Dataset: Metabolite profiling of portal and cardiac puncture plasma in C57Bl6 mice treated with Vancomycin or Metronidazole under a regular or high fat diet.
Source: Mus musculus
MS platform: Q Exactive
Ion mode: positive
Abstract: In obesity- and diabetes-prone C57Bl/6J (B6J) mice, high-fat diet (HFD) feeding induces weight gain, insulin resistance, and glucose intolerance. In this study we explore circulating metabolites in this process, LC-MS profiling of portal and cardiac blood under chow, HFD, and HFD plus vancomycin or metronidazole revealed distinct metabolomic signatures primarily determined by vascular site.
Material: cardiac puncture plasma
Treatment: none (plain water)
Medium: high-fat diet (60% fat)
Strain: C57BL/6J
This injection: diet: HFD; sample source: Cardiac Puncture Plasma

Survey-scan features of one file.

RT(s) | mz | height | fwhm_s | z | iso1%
175 | 76.271 | 2.5e5 | 5 | - | -
176 | 497.057 | 1.8e5 | 55 | - | -
176 | 174.050 | 1.6e6 | 8 | - | -
176 | 337.173 | 3.8e5 | 20 | 1 | 23
176 | 158.080 | 3.1e5 | 12 | - | -
176 | 137.070 | 2.4e5 | 9 | - | -
179 | 262.036 | 2.2e5 | 13 | - | -
179 | 114.037 | 6.1e5 | 3 | - | -
180 | 446.051 | 3.4e5 | 57 | - | -
180 | 99.043 | 3.4e5 | 21 | - | -
180 | 117.054 | 5.7e5 | 21 | - | -
180 | 179.127 | 3.4e5 | 18 | - | -
180 | 285.045 | 1.8e5 | 56 | - | -
180 | 713.060 | 5.4e5 | 56 | - | -
180 | 340.045 | 3.9e5 | 56 | - | -
180 | 709.066 | 2.5e5 | 56 | - | -
180 | 338.047 | 5.1e5 | 56 | - | -
180 | 133.049 | 3.5e5 | 22 | - | -
180 | 81.033 | 3.1e5 | 21 | - | -
180 | 115.038 | 1.9e5 | 21 | - | -
181 | 154.060 | 2.2e5 | 21 | - | -
181 | 76.384 | 1.7e5 | 2 | - | -
182 | 114.037 | 6.0e5 | 2 | - | -
182 | 91.021 | 2.5e5 | 12 | - | -
184 | 74.096 | 7.0e5 | 2 | - | -
184 | 715.058 | 4.4e5 | 56 | - | -
184 | 717.054 | 2.7e5 | 56 | - | -
184 | 97.039 | 4.1e5 | 14 | - | -
184 | 348.125 | 2.4e5 | 21 | 1 | 15
185 | 448.048 | 2.3e5 | 56 | - | -
185 | 444.054 | 3.0e5 | 57 | - | -
185 | 171.050 | 2.2e5 | 18 | - | -
186 | 160.132 | 2.7e5 | 18 | - | -
186 | 499.054 | 2.4e5 | 56 | - | -
186 | 711.063 | 4.5e5 | 56 | - | -
186 | 114.037 | 6.0e5 | 5 | - | -
187 | 347.121 | 1.4e6 | 21 | - | -
187 | 128.045 | 3.9e5 | 17 | - | -
187 | 212.163 | 9.9e5 | 19 | 1 | 14
187 | 131.117 | 8.2e5 | 10 | 1 | 9
187 | 208.096 | 2.5e5 | 14 | - | -
187 | 143.044 | 1.7e5 | 16 | - | -
187 | 203.076 | 4.8e5 | 17 | - | -
188 | 76.384 | 2.2e5 | 6 | - | -
188 | 100.075 | 6.1e5 | 5 | - | -
189 | 111.055 | 3.8e5 | 11 | - | -
189 | 113.037 | 2.1e5 | 2 | - | -
189 | 86.096 | 4.2e5 | 20 | 1 | 6
189 | 251.101 | 4.1e5 | 14 | - | -
189 | 114.037 | 6.0e5 | 7 | - | -
189 | 76.383 | 2.0e5 | 2 | - | -
190 | 74.096 | 7.1e5 | 11 | - | -
190 | 100.075 | 6.5e5 | 2 | - | -
192 | 269.184 | 1.8e6 | 20 | - | -
192 | 160.096 | 1.1e6 | 17 | - | -
192 | 194.047 | 2.4e5 | 10 | - | -
192 | 100.075 | 6.7e5 | 1 | - | -
193 | 76.271 | 5.1e5 | 32 | - | -
193 | 76.382 | 1.7e5 | 9 | - | -
194 | 100.075 | 7.4e5 | 4 | 1 | 7
194 | 270.187 | 2.8e5 | 19 | - | -
194 | 76.384 | 2.6e5 | 4 | - | -
194 | 669.456 | 1.9e5 | 16 | - | -
194 | 224.090 | 3.4e5 | 10 | - | -
195 | 291.168 | 2.4e6 | 18 | - | -
195 | 76.272 | 7.4e5 | 28 | - | -
195 | 331.268 | 3.3e5 | 20 | - | -
195 | 668.453 | 4.5e5 | 29 | - | -
195 | 689.472 | 3.2e5 | 29 | - | -
195 | 223.153 | 4.6e5 | 19 | - | -
196 | 100.075 | 6.8e5 | 9 | - | -
196 | 124.086 | 5.1e5 | 2 | - | -
196 | 292.171 | 4.1e5 | 18 | - | -
196 | 76.384 | 2.6e5 | 2 | - | -
197 | 708.445 | 4.2e5 | 14 | 1 | 42
197 | 76.384 | 2.6e5 | 4 | - | -
198 | 74.350 | 2.3e5 | 4 | - | -
199 | 731.521 | 5.5e5 | 18 | 1 | 45
200 | 74.351 | 3.0e5 | 3 | - | -
201 | 76.384 | 1.9e5 | 5 | - | -
201 | 74.096 | 4.7e5 | 2 | - | -
201 | 74.350 | 3.5e5 | 6 | - | -
202 | 653.152 | 6.4e5 | 10 | 1 | 63
203 | 665.164 | 3.2e5 | 6 | - | -
203 | 619.158 | 2.6e5 | 9 | - | -
203 | 649.168 | 2.0e5 | 6 | - | -
203 | 632.166 | 2.5e6 | 11 | 1 | 41
203 | 668.143 | 1.9e6 | 12 | 1 | 30
203 | 652.148 | 1.7e6 | 10 | - | -
203 | 685.168 | 1.1e6 | 13 | - | -
203 | 614.176 | 9.1e5 | 9 | 1 | 35
203 | 199.143 | 8.7e5 | 16 | 1 | 10
203 | 667.179 | 7.7e5 | 9 | 1 | 33
203 | 684.138 | 6.5e5 | 6 | - | -
203 | 700.132 | 5.7e5 | 6 | - | -
203 | 657.198 | 4.6e5 | 7 | 1 | 45
203 | 74.351 | 4.4e5 | 6 | - | -
203 | 654.126 | 3.9e5 | 8 | 1 | 37
203 | 611.245 | 3.5e5 | 7 | 1 | 41
203 | 682.120 | 2.0e5 | 17 | 1 | 64
203 | 417.186 | 1.9e5 | 21 | - | -
203 | 686.136 | 1.9e5 | 6 | - | -
203 | 678.170 | 1.9e5 | 7 | 1 | 37
203 | 74.096 | 4.7e5 | 2 | - | -
203 | 651.138 | 2.6e5 | 16 | - | -
204 | 655.152 | 1.9e5 | 10 | - | -
204 | 648.161 | 1.8e5 | 9 | - | -
204 | 631.157 | 4.8e5 | 12 | - | -
204 | 686.172 | 4.3e5 | 13 | - | -
204 | 165.111 | 3.6e5 | 18 | - | -
204 | 774.214 | 3.1e5 | 7 | 1 | 54
204 | 701.136 | 2.5e5 | 8 | - | -
204 | 685.140 | 2.1e5 | 6 | - | -
204 | 687.166 | 4.0e5 | 13 | 1 | 37
205 | 114.091 | 4.7e5 | 7 | - | -
205 | 125.090 | 2.8e5 | 13 | - | -
205 | 74.096 | 5.1e5 | 2 | - | -
206 | 674.129 | 1.9e5 | 13 | - | -
207 | 667.135 | 1.7e6 | 14 | - | -
207 | 697.205 | 4.0e5 | 12 | 1 | 45
207 | 74.096 | 5.4e5 | 2 | - | -
207 | 114.091 | 4.6e5 | 11 | 1 | 9
207 | 74.060 | 2.3e5 | 15 | - | -
207 | 666.126 | 4.0e5 | 12 | - | -
208 | 144.981 | 2.7e5 | 11 | - | -
208 | 702.103 | 1.8e5 | 6 | - | -
209 | 669.130 | 3.7e5 | 11 | - | -
210 | 704.137 | 1.8e5 | 7 | - | -
210 | 705.132 | 3.1e5 | 7 | 1 | 38
210 | 650.132 | 3.2e5 | 7 | - | -
210 | 703.134 | 4.3e5 | 8 | - | -
210 | 144.065 | 1.9e5 | 13 | - | -
212 | 208.063 | 7.6e5 | 10 | 1 | 8
213 | 114.054 | 2.1e5 | 14 | - | -
214 | 132.065 | 1.8e5 | 14 | - | -
214 | 211.188 | 1.0e6 | 14 | - | -
215 | 144.981 | 4.4e5 | 1 | - | -
215 | 146.979 | 2.1e5 | 1 | - | -
216 | 199.045 | 3.1e5 | 15 | - | -
217 | 231.071 | 1.7e6 | 15 | - | -
217 | 188.066 | 1.1e6 | 15 | - | -
218 | 160.054 | 3.2e5 | 12 | - | -
219 | 74.096 | 6.9e5 | 12 | - | -
219 | 121.068 | 3.3e5 | 12 | - | -
219 | 116.045 | 1.7e6 | 14 | 1 | 4
219 | 123.049 | 1.9e5 | 3 | - | -
219 | 181.032 | 3.3e5 | 10 | - | -
219 | 131.056 | 1.9e5 | 6 | - | -
220 | 156.039 | 3.1e5 | 15 | - | -
220 | 254.100 | 2.7e5 | 13 | - | -
220 | 211.070 | 3.3e5 | 14 | 1 | 21
220 | 74.096 | 7.1e5 | 2 | - | -
220 | 123.050 | 2.8e5 | 2 | - | -
221 | 147.076 | 1.2e6 | 5 | - | -
221 | 310.145 | 2.5e5 | 12 | - | -
221 | 275.104 | 1.7e5 | 15 | - | -
222 | 240.034 | 6.0e5 | 11 | 1 | 11
222 | 251.076 | 2.7e5 | 17 | 1 | 16
222 | 134.026 | 1.8e5 | 12 | - | -
222 | 247.091 | 6.8e5 | 18 | - | -
222 | 176.037 | 6.5e5 | 11 | - | -
222 | 250.986 | 3.9e5 | 48 | - | -
222 | 79.021 | 3.7e5 | 45 | - | -
222 | 135.101 | 2.7e5 | 74 | - | -
222 | 137.045 | 2.3e5 | 16 | - | -
222 | 124.052 | 3.8e5 | 4 | - | -
223 | 129.065 | 1.4e6 | 11 | 1 | 6
223 | 193.087 | 8.6e5 | 9 | - | -
223 | 115.050 | 4.7e5 | 16 | - | -
223 | 209.117 | 3.0e5 | 11 | - | -
223 | 726.141 | 2.2e5 | 5 | 1 | 40
223 | 208.098 | 2.2e5 | 12 | - | -
223 | 308.129 | 2.1e5 | 12 | - | -
223 | 124.052 | 3.7e5 | 3 | - | -
224 | 529.357 | 2.5e5 | 15 | - | -
225 | 74.096 | 7.8e5 | 2 | - | -
225 | 123.059 | 4.3e5 | 10 | 1 | 14
225 | 210.113 | 1.2e6 | 9 | - | -
226 | 314.085 | 9.5e5 | 11 | - | -
226 | 313.089 | 5.2e5 | 11 | - | -
226 | 130.049 | 1.1e6 | 14 | 1 | 6
226 | 185.127 | 7.5e5 | 12 | - | -
226 | 192.090 | 2.5e5 | 9 | - | -
227 | 162.075 | 2.2e5 | 14 | - | -
227 | 131.533 | 2.1e5 | 1 | - | -
228 | 459.196 | 2.0e5 | 15 | - | -
229 | 132.065 | 2.3e5 | 10 | - | -
229 | 248.111 | 2.5e5 | 13 | - | -
230 | 154.043 | 4.9e5 | 15 | - | -
230 | 209.137 | 6.4e5 | 15 | - | -
231 | 173.077 | 1.8e5 | 15 | - | -
232 | 90.054 | 1.7e5 | 11 | - | -
232 | 302.121 | 5.9e5 | 17 | - | -
234 | 89.059 | 2.6e5 | 21 | - | -
234 | 230.101 | 4.3e5 | 12 | 1 | 12
234 | 162.054 | 3.3e5 | 12 | - | -
234 | 133.085 | 2.5e5 | 19 | - | -
235 | 168.122 | 7.5e5 | 16 | - | -
235 | 175.086 | 7.4e5 | 10 | - | -
236 | 212.091 | 1.7e5 | 14 | - | -
